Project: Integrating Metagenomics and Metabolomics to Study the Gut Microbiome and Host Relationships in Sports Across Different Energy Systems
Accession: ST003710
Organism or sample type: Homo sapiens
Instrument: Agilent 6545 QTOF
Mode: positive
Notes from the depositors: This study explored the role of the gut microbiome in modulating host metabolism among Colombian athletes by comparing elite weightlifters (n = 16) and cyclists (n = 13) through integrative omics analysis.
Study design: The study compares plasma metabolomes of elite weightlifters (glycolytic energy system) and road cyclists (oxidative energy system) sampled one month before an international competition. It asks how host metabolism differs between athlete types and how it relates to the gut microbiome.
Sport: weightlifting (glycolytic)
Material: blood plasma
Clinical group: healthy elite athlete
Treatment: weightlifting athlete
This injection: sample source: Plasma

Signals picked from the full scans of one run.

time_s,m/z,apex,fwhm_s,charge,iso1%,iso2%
558,174.992,2.0e3,5,-,-,-
558,348.989,1.3e3,5,-,-,-
559,316.285,2.2e3,4,-,-,-
560,540.367,2.6e3,7,-,-,-
562,316.249,4.9e3,4,-,-,-
562,105.070,1.3e3,10,-,-,-
563,270.280,1.9e3,4,-,-,-
563,121.072,1.5e3,123,-,-,-
564,1088.445,3.0e3,8,-,-,-
564,1080.503,2.0e3,12,1,64,-
564,1086.312,1.9e3,9,2,129,-
564,1080.311,1.5e3,10,-,-,-
565,1087.566,7.4e3,8,1,32,27
565,1086.946,6.8e3,7,2,132,-
565,1023.183,6.8e3,7,1,17,-
565,966.396,3.8e3,7,-,-,-
565,1088.507,3.1e3,7,-,-,-
565,1087.814,2.6e3,8,2,114,-
565,1090.624,2.3e3,6,-,-,-
565,702.343,1.9e3,6,-,-,-
565,277.254,1.5e3,10,-,-,-
565,966.231,1.3e3,9,3,207,-
565,1090.941,1.3e3,8,-,-,-
566,1023.418,8.7e3,6,-,-,-
566,1078.938,7.7e3,7,2,136,-
566,1023.357,7.4e3,6,1,22,-
566,1023.239,6.6e3,9,-,-,-
566,1023.473,6.1e3,8,-,-,-
566,1023.534,6.1e3,7,-,-,-
566,1023.124,5.3e3,8,-,-,-
566,1023.593,4.6e3,6,1,44,-
566,966.620,4.6e3,6,-,-,-
566,1087.625,4.4e3,7,1,75,-
566,966.451,3.9e3,7,-,-,-
566,1023.654,3.5e3,9,1,43,-
566,959.337,3.5e3,8,-,-,-
566,1086.881,2.9e3,9,-,-,-
566,1087.752,2.7e3,5,2,79,-
566,1079.753,2.7e3,5,1,74,-
566,1082.809,2.3e3,9,-,-,-
566,959.671,2.2e3,9,-,-,-
566,1080.441,2.2e3,8,-,-,-
566,1090.495,2.2e3,7,-,-,-
566,437.194,1.9e3,3,-,-,-
566,915.794,1.7e3,5,-,-,-
566,1023.882,1.6e3,7,-,-,-
566,1026.415,1.6e3,9,-,-,-
566,1026.354,1.6e3,6,-,-,-
566,966.285,1.4e3,11,2,182,-
566,1078.742,1.4e3,10,-,-,-
566,1081.431,1.3e3,12,-,-,-
566,1080.943,1.3e3,9,-,-,-
567,268.264,8.6e3,4,-,-,-
567,1015.824,8.5e3,8,-,-,-
567,1023.297,8.1e3,9,1,22,-
567,1015.883,7.4e3,8,1,22,-
567,1079.562,7.1e3,6,1,27,-
567,1015.651,6.4e3,9,-,-,-
567,1015.941,6.2e3,8,-,-,-
567,1015.588,5.3e3,9,-,-,-
567,1086.936,4.9e3,8,2,182,-
567,1079.629,4.4e3,11,-,-,-
567,959.388,4.3e3,9,-,-,-
567,959.449,4.1e3,4,1,29,-
567,966.505,3.8e3,6,1,28,-
567,1071.310,3.7e3,12,-,-,-
567,1087.688,3.7e3,6,1,71,-
567,1079.685,3.3e3,10,1,63,-
567,959.721,2.9e3,5,-,-,-
567,966.733,2.7e3,8,-,-,-
567,1023.713,2.4e3,9,-,-,-
567,1080.615,2.4e3,5,-,-,-
567,1015.472,2.3e3,5,-,-,-
567,966.673,2.2e3,6,-,-,-
567,1008.419,2.2e3,6,-,-,-
567,1088.823,2.0e3,11,-,-,-
567,1090.685,1.8e3,8,-,-,-
567,1080.882,1.6e3,8,-,-,-
567,1092.184,1.4e3,6,-,-,-
567,1088.342,1.4e3,6,-,-,-
567,1024.965,1.4e3,6,-,-,-
567,1084.178,1.2e3,7,-,-,-
568,1016.003,5.3e3,8,1,33,-
568,1071.122,4.8e3,9,-,-,-
568,1078.876,4.3e3,8,-,-,-
568,1071.180,4.3e3,9,-,-,-
568,1070.991,3.5e3,8,2,82,-
568,959.503,3.5e3,9,-,-,-
568,357.280,3.2e3,8,-,-,-
568,1016.119,3.1e3,8,1,40,-
568,416.214,2.8e3,8,-,-,-
568,966.341,2.6e3,4,2,73,-
568,1072.685,2.4e3,9,-,-,-
568,959.280,2.3e3,12,3,110,-
568,1016.175,2.2e3,10,1,76,-
568,1088.800,2.1e3,9,-,-,-
568,288.155,2.0e3,8,-,-,-
568,1008.354,2.0e3,10,-,-,-
568,1072.623,1.8e3,7,2,138,-
568,1079.807,1.6e3,10,-,-,-
568,1082.498,1.5e3,8,-,-,-
568,1024.759,1.5e3,10,-,-,-
568,1007.944,1.5e3,7,3,151,-
568,1008.641,1.4e3,7,-,-,-
568,1086.185,1.4e3,25,-,-,-
568,1088.275,1.3e3,16,-,-,-
568,960.625,1.3e3,8,-,-,-
569,1016.058,4.9e3,9,1,43,-
569,1071.245,4.4e3,8,-,-,-
569,1071.058,3.9e3,9,-,-,-
569,1071.367,3.7e3,9,-,-,-
569,1008.174,3.0e3,5,-,-,-
569,1008.233,3.0e3,8,-,-,-
569,1070.934,2.9e3,12,2,106,-
569,1072.881,2.4e3,6,-,-,-
569,1082.748,2.3e3,6,-,-,-
569,1008.120,2.3e3,12,-,-,-
569,1073.001,2.2e3,7,-,-,-
569,1082.674,2.1e3,8,-,-,-
569,1023.059,2.1e3,4,1,60,-
569,1072.934,1.9e3,9,-,-,-
569,959.219,1.9e3,9,3,164,-
569,1016.250,1.9e3,4,-,-,-
569,1087.879,1.8e3,6,2,123,-
569,1080.819,1.7e3,7,-,-,-
569,1082.308,1.6e3,5,-,-,-
569,909.102,1.6e3,7,-,-,-
569,433.331,1.5e3,5,-,-,-
569,1017.238,1.5e3,9,-,-,-
569,1088.714,1.4e3,13,-,-,-
570,1082.617,2.3e3,6,-,-,-
570,85.944,2.2e3,34,-,-,-
570,1019.049,2.1e3,9,-,-,-
570,1018.938,2.0e3,9,-,-,-
570,1009.704,1.7e3,7,-,-,-
570,1009.766,1.6e3,10,-,-,-
570,1008.054,1.5e3,8,3,105,-
570,1082.376,1.5e3,5,-,-,-
570,1008.472,1.3e3,8,-,-,-
570,1064.865,1.2e3,7,-,-,-
570,1090.812,1.2e3,12,-,-,-
571,1071.187,4.0e3,13,-,-,-
571,87.924,2.0e3,17,-,-,-
571,1072.869,1.9e3,8,-,-,-
571,952.169,1.3e3,12,-,-,-
571,1089.440,1.2e3,17,-,-,-
572,286.144,6.5e3,4,-,-,-
572,1072.809,2.8e3,7,-,-,-
572,1071.004,2.5e3,9,-,-,-
573,214.253,2.0e3,5,-,-,-
573,235.133,1.6e3,15,-,-,-
573,93.985,1.4e3,14,-,-,-
573,1009.646,1.4e3,5,-,-,-
575,316.285,3.1e3,5,-,-,-
575,415.321,2.1e3,4,-,-,-
575,1087.489,1.5e3,8,-,-,-
575,544.340,1.3e3,15,-,-,-
576,1015.641,2.9e3,5,-,-,-
578,105.033,3.2e3,5,-,-,-
578,359.299,1.3e3,3,-,-,-
579,358.295,3.1e3,5,-,-,-
580,1015.653,2.0e3,5,-,-,-
580,270.280,1.6e3,7,-,-,-
580,75.974,1.3e3,9,-,-,-
581,583.254,4.5e3,8,1,48,-
582,582.248,2.8e3,7,-,-,-
582,1087.373,1.7e3,10,-,-,-
583,1079.390,1.4e3,5,-,-,-
583,95.086,1.2e3,20,-,-,-
584,209.154,1.8e3,6,-,-,-
584,295.227,1.2e3,21,-,-,-
585,228.269,2.4e3,7,-,-,-
585,158.154,1.2e3,16,-,-,-
586,1087.449,1.3e3,9,-,-,-
588,1087.554,1.3e3,20,-,-,-
589,394.295,2.6e3,4,-,-,-
589,106.086,1.4e3,9,-,-,-
589,1023.479,1.2e3,14,-,-,-
590,782.612,1.3e3,4,-,-,-
591,585.270,2.0e3,6,-,-,-
591,198.186,1.6e3,5,-,-,-
592,294.009,5.5e3,5,-,-,-
592,296.006,3.4e3,4,-,-,-
592,235.133,2.2e3,4,-,-,-
592,196.075,1.3e3,4,-,-,-
593,328.032,8.3e3,5,-,-,-
593,270.007,2.4e3,6,-,-,-
594,261.055,4.6e3,4,-,-,-
594,260.048,3.0e3,4,-,-,-
594,356.045,1.6e3,4,-,-,-
594,1087.506,1.2e3,4,-,-,-
595,1087.437,1.5e3,8,-,-,-
595,190.873,1.4e3,14,-,-,-
595,158.154,1.2e3,10,-,-,-
596,316.370,1.5e3,7,-,-,-
597,214.042,8.5e3,5,-,-,-
597,371.328,7.7e3,4,1,28,-
597,268.264,7.4e3,4,-,-,-
597,184.074,4.7e3,5,-,-,-
598,129.055,7.5e3,4,-,-,-
598,105.070,7.0e3,5,-,-,-
598,851.398,6.8e3,4,1,56,-
598,104.062,6.1e3,4,-,-,-
598,103.054,5.4e3,5,-,-,-
598,133.065,5.1e3,5,-,-,-
598,295.118,4.8e3,4,1,28,-
598,147.065,4.6e3,4,-,-,-
598,397.202,4.4e3,4,-,-,-
598,446.254,4.3e3,4,-,-,-
598,263.128,4.0e3,4,-,-,-
598,77.039,3.9e3,6,-,-,-
598,111.044,3.7e3,4,-,-,-
598,91.054,3.5e3,4,-,-,-
598,117.070,3.4e3,5,-,-,-
598,460.270,2.7e3,5,1,48,-
598,250.019,2.3e3,5,-,-,-
598,69.034,2.0e3,4,-,-,-
598,252.015,2.0e3,4,-,-,-
598,1087.198,1.9e3,14,-,-,-
598,120.110,1.6e3,4,-,-,-
598,99.044,1.5e3,8,-,-,-
598,83.049,1.3e3,4,-,-,-
598,133.101,1.3e3,10,-,-,-
598,129.068,1.2e3,8,-,-,-
598,302.305,2.0e3,5,-,-,-
598,353.266,1.3e3,10,-,-,-
599,177.127,7.1e3,5,1,15,-
599,273.110,2.9e3,5,-,-,-
599,195.065,2.8e3,4,-,-,-
599,159.117,1.3e3,5,-,-,-
599,163.112,1.2e3,5,-,-,-
600,149.060,4.5e3,8,-,-,-
600,222.112,1.3e3,34,-,-,-
602,121.028,3.8e3,5,-,-,-
602,243.138,3.3e3,7,-,-,-
603,106.086,7.4e3,4,-,-,-
603,310.236,5.3e3,4,1,22,-
603,167.071,3.7e3,5,-,-,-
603,288.288,2.4e3,6,-,-,-
603,235.206,2.0e3,8,-,-,-
603,201.127,1.7e3,5,-,-,-
603,187.111,1.4e3,6,-,-,-
603,95.049,1.3e3,5,-,-,-
603,438.298,1.3e3,8,-,-,-
603,68.982,1.2e3,7,-,-,-
604,1023.179,1.3e3,10,-,-,-
605,362.245,3.3e3,5,-,-,-
605,1079.186,1.4e3,27,-,-,-
606,344.280,4.4e3,4,-,-,-
606,165.055,1.2e3,27,-,-,-
606,140.952,1.2e3,8,-,-,-
607,1079.061,1.5e3,15,-,-,-
607,1079.373,1.4e3,9,-,-,-
608,67.998,1.6e3,10,-,-,-
608,544.339,1.3e3,12,-,-,-
610,518.325,6.7e3,4,1,22,-
610,370.296,4.7e3,4,1,29,-
610,102.013,1.4e3,6,-,-,-
611,584.263,7.6e3,5,-,-,-
611,583.255,2.1e3,5,-,-,-
611,1087.518,1.3e3,5,-,-,-
612,101.060,2.9e3,5,-,-,-
613,104.107,6.8e3,4,-,-,-
613,415.212,6.0e3,4,-,-,-
613,184.073,6.0e3,6,-,-,-
613,119.086,4.4e3,5,1,16,-
613,437.194,3.7e3,5,1,26,-
613,510.277,2.4e3,4,-,-,-
613,567.228,2.2e3,4,-,-,-
613,606.260,2.1e3,4,-,-,-
613,557.197,1.8e3,4,-,-,-
613,568.234,1.4e3,5,-,-,-
613,346.009,1.3e3,63,-,-,-
614,429.301,3.8e3,4,-,-,-
614,228.270,2.0e3,9,-,-,-
615,542.325,7.3e3,4,-,-,-
615,106.087,5.7e3,4,-,-,-
615,360.328,2.4e3,4,-,-,-
616,272.295,5.2e3,5,-,-,-
619,512.335,3.2e3,6,1,38,-
619,282.280,1.7e3,5,-,-,-
619,122.054,1.5e3,50,-,-,-
620,194.118,4.6e3,90,-,-,-
620,476.277,2.2e3,4,-,-,-
622,106.992,1.9e3,6,-,-,-
623,184.073,5.1e3,5,-,-,-
623,500.278,2.7e3,4,-,-,-
623,113.964,2.0e3,9,-,-,-
624,382.272,5.1e3,4,1,25,-
624,540.307,1.7e3,4,1,31,-
624,284.295,1.6e3,8,-,-,-
624,112.100,1.2e3,19,-,-,-
625,374.326,1.5e3,5,-,-,-
625,1079.060,1.4e3,7,-,-,-
626,242.285,1.3e3,6,-,-,-
627,564.305,1.8e3,5,-,-,-
627,314.305,1.7e3,7,-,-,-
627,93.984,1.3e3,24,-,-,-
628,317.359,6.7e3,4,-,-,-
628,77.039,3.8e3,5,-,-,-
628,298.311,3.1e3,5,-,-,-
628,106.086,1.5e3,8,-,-,-
628,105.045,1.5e3,5,-,-,-
628,415.213,1.5e3,5,-,-,-
628,293.212,1.2e3,11,-,-,-
629,360.329,1.5e3,5,-,-,-
630,135.044,4.5e3,98,-,-,-
630,300.290,2.5e3,5,-,-,-
630,104.107,2.0e3,8,-,-,-
630,121.101,1.3e3,31,-,-,-
631,255.136,1.8e3,6,-,-,-
631,540.307,1.7e3,4,-,-,-
632,258.280,6.0e3,7,1,19,-
632,272.296,4.0e3,5,-,-,-
632,337.273,1.3e3,5,-,-,-
632,810.599,1.2e3,21,-,-,-
633,256.301,8.4e3,6,1,17,-
633,360.348,6.2e3,5,-,-,-
633,151.038,1.6e3,4,-,-,-
634,305.117,6.5e3,4,1,29,-
634,452.278,3.2e3,4,-,-,-
634,117.935,1.4e3,11,-,-,-
635,212.238,8.3e3,5,1,12,-
635,344.280,2.3e3,5,-,-,-
636,315.235,1.5e3,5,-,-,-
636,158.155,1.2e3,10,-,-,-
637,422.328,3.0e3,3,-,-,-
637,85.945,2.1e3,14,-,-,-
638,184.073,6.3e3,6,1,8,-
638,104.107,5.3e3,5,-,-,-
638,593.240,2.7e3,5,1,32,-
638,632.277,2.3e3,3,-,-,-
638,532.280,2.0e3,5,-,-,-
638,361.274,1.7e3,5,-,-,-
638,93.955,1.6e3,7,-,-,-
638,476.310,1.5e3,6,-,-,-
638,661.229,1.4e3,4,-,-,-
638,651.201,1.3e3,5,-,-,-
639,585.271,8.5e3,5,1,38,-
639,584.263,6.1e3,4,-,-,-
639,140.068,1.5e3,13,-,-,-
639,583.258,1.4e3,5,-,-,-
639,209.012,1.4e3,5,-,-,-
639,504.307,1.3e3,3,-,-,-
640,281.052,8.6e3,4,-,-,-
640,225.044,5.8e3,4,-,-,-
640,297.083,3.9e3,5,-,-,-
640,337.074,1.3e3,4,-,-,-
641,226.045,2.1e3,4,-,-,-
642,87.924,1.3e3,24,-,-,-
643,105.034,2.8e3,6,-,-,-
643,544.340,2.4e3,6,-,-,-
643,282.280,1.3e3,6,-,-,-
643,299.307,1.3e3,3,-,-,-
645,107.049,3.5e3,9,-,-,-
646,314.306,6.3e3,4,1,16,-
646,296.295,4.8e3,4,-,-,-
646,412.322,2.7e3,5,1,41,-
646,286.312,2.1e3,5,-,-,-
647,257.226,2.7e3,4,-,-,-
648,418.307,4.4e3,4,-,-,-
650,500.274,1.5e3,4,-,-,-
651,579.294,7.9e3,5,1,36,-
651,295.227,3.2e3,6,1,31,-
652,269.117,3.2e3,4,-,-,-
652,585.343,2.6e3,4,-,-,-
652,409.220,2.4e3,3,-,-,-
652,277.217,1.4e3,10,-,-,-
652,72.946,1.4e3,53,-,-,-
652,585.374,1.2e3,19,-,-,-
653,526.293,5.7e3,4,1,37,-
653,200.201,2.2e3,7,-,-,-
654,1063.634,8.9e3,4,-,-,-
654,562.309,8.6e3,5,1,28,-
654,619.258,8.2e3,5,-,-,-
654,502.330,6.9e3,4,1,44,-
654,604.295,6.5e3,4,-,-,-
654,609.229,5.7e3,4,1,52,38
654,620.262,5.4e3,5,1,20,40
654,483.249,5.2e3,4,-,-,-
654,574.260,4.0e3,4,1,43,-
654,658.292,3.2e3,5,1,40,-
654,385.273,3.1e3,4,-,-,-
654,642.248,3.1e3,5,-,-,-
654,630.296,2.4e3,5,-,-,-
654,588.315,2.3e3,5,-,-,-
654,640.286,2.2e3,5,-,-,-
654,687.244,2.2e3,5,-,-,-
654,612.234,2.1e3,4,-,-,-
654,865.343,2.1e3,4,1,48,-
654,677.216,1.9e3,6,-,-,-
654,585.254,1.8e3,6,-,-,-
654,240.100,1.7e3,4,-,-,-
654,678.222,1.5e3,4,-,-,-
654,166.063,1.4e3,4,-,-,-
655,603.293,7.7e3,5,-,-,-
655,398.327,6.4e3,8,1,28,-
655,466.317,1.9e3,4,-,-,-
655,128.951,1.7e3,36,-,-,-
655,135.117,1.6e3,6,-,-,-
